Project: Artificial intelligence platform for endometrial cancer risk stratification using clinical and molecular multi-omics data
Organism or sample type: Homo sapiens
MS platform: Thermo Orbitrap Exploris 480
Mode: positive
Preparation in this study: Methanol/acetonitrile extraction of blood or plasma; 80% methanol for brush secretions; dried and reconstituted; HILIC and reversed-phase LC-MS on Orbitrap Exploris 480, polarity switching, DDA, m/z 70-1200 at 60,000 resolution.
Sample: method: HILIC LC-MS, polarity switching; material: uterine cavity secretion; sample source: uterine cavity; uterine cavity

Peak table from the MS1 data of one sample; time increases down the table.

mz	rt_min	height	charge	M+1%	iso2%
288.290	0.99	1.5e6	-	-	-
542.325	0.99	1.4e6	-	-	-
1112.787	1.00	4.8e6	1	56	-
268.300	1.00	3.9e6	1	19	-
387.304	1.00	3.6e6	-	-	-
572.325	1.00	2.5e6	-	-	-
458.788	1.00	1.8e6	-	-	-
1156.814	1.00	1.6e6	1	90	-
589.354	1.00	1.6e6	-	-	-
767.463	1.00	1.5e6	-	-	-
240.152	1.01	2.3e6	-	-	-
1105.684	1.01	2.2e6	-	-	-
589.902	1.01	1.8e6	2	109	-
649.420	1.01	1.3e6	-	-	-
120.066	1.02	2.7e6	-	-	-
601.440	1.02	1.9e6	-	-	-
300.290	1.02	1.8e6	-	-	-
633.381	1.02	1.5e6	-	-	-
490.322	1.02	1.5e6	-	-	-
1089.707	1.02	1.4e6	-	-	-
385.292	1.02	1.3e6	-	-	-
600.924	1.03	2.7e6	2	56	-
763.529	1.03	2.7e6	2	75	-
872.542	1.03	2.3e6	-	-	-
328.204	1.03	2.1e6	-	-	-
318.300	1.03	1.9e6	-	-	-
515.366	1.03	1.7e6	-	-	-
554.875	1.03	1.6e6	-	-	-
804.556	1.03	1.3e6	-	-	-
1149.712	1.03	9.2e5	-	-	-
331.205	1.04	4.3e6	-	-	-
247.246	1.04	2.9e6	-	-	-
491.345	1.04	1.9e6	3	66	-
277.105	1.04	1.7e6	-	-	-
534.348	1.04	1.5e6	-	-	-
328.233	1.04	1.4e6	-	-	-
122.081	1.04	8.5e5	-	-	-
313.276	1.04	7.5e5	-	-	-
280.264	1.05	1.4e6	-	-	-
611.914	1.05	1.3e6	2	94	-
218.093	1.05	1.2e6	-	-	-
332.331	1.05	1.1e6	-	-	-
647.403	1.05	1.1e6	-	-	-
305.157	1.06	3.5e6	-	-	-
185.129	1.06	3.5e6	-	-	-
597.899	1.06	3.4e6	2	76	-
1172.808	1.06	2.3e6	1	52	-
586.349	1.06	1.1e6	-	-	-
431.316	1.06	1.1e6	-	-	-
537.380	1.06	7.2e5	-	-	-
300.202	1.07	4.6e6	-	-	-
605.886	1.07	3.5e6	1	45	-
186.222	1.07	1.3e6	-	-	-
916.568	1.07	1.2e6	-	-	-
781.524	1.07	9.1e5	-	-	-
567.447	1.07	8.2e5	-	-	-
70.162	1.07	6.6e5	-	-	-
894.662	1.07	6.3e5	-	-	-
796.619	1.07	6.3e5	-	-	-
625.519	1.09	9.1e5	-	-	-
616.352	1.09	8.6e5	-	-	-
655.499	1.09	6.6e5	-	-	-
242.284	1.10	4.1e6	1	25	-
578.374	1.10	1.5e6	-	-	-
506.356	1.10	1.3e6	-	-	-
114.066	1.10	6.4e5	-	-	-
620.912	1.10	4.6e5	-	-	-
606.387	1.11	2.2e6	2	72	-
212.237	1.11	1.5e6	-	-	-
254.248	1.11	1.2e6	-	-	-
703.506	1.11	5.9e5	-	-	-
619.911	1.12	2.1e6	2	53	-
677.407	1.12	1.0e6	-	-	-
469.347	1.12	6.6e5	-	-	-
125.107	1.12	6.0e5	-	-	-
663.454	1.12	5.9e5	-	-	-
505.687	1.13	2.1e6	3	100	-
785.542	1.13	1.1e6	2	114	-
114.091	1.13	7.0e5	-	-	-
615.245	1.13	6.8e5	-	-	-
500.345	1.13	6.7e5	-	-	-
122.071	1.13	5.7e5	-	-	-
617.400	1.13	5.0e5	-	-	-
70.217	1.13	4.8e5	-	-	-
359.273	1.14	2.7e6	-	-	-
137.046	1.14	1.5e6	-	-	-
622.937	1.14	1.2e6	-	-	-
138.022	1.14	1.1e6	-	-	-
126.091	1.14	1.1e6	-	-	-
227.175	1.14	7.7e5	-	-	-
530.040	1.14	7.7e5	-	-	-
618.939	1.15	4.2e6	-	-	-
208.091	1.15	1.1e6	-	-	-
401.283	1.16	1.2e6	-	-	-
644.950	1.16	1.1e6	-	-	-
181.986	1.16	1.0e6	-	-	-
71.050	1.16	9.3e5	-	-	-
254.212	1.16	8.4e5	-	-	-
783.020	1.16	7.0e5	-	-	-
312.362	1.16	6.7e5	-	-	-
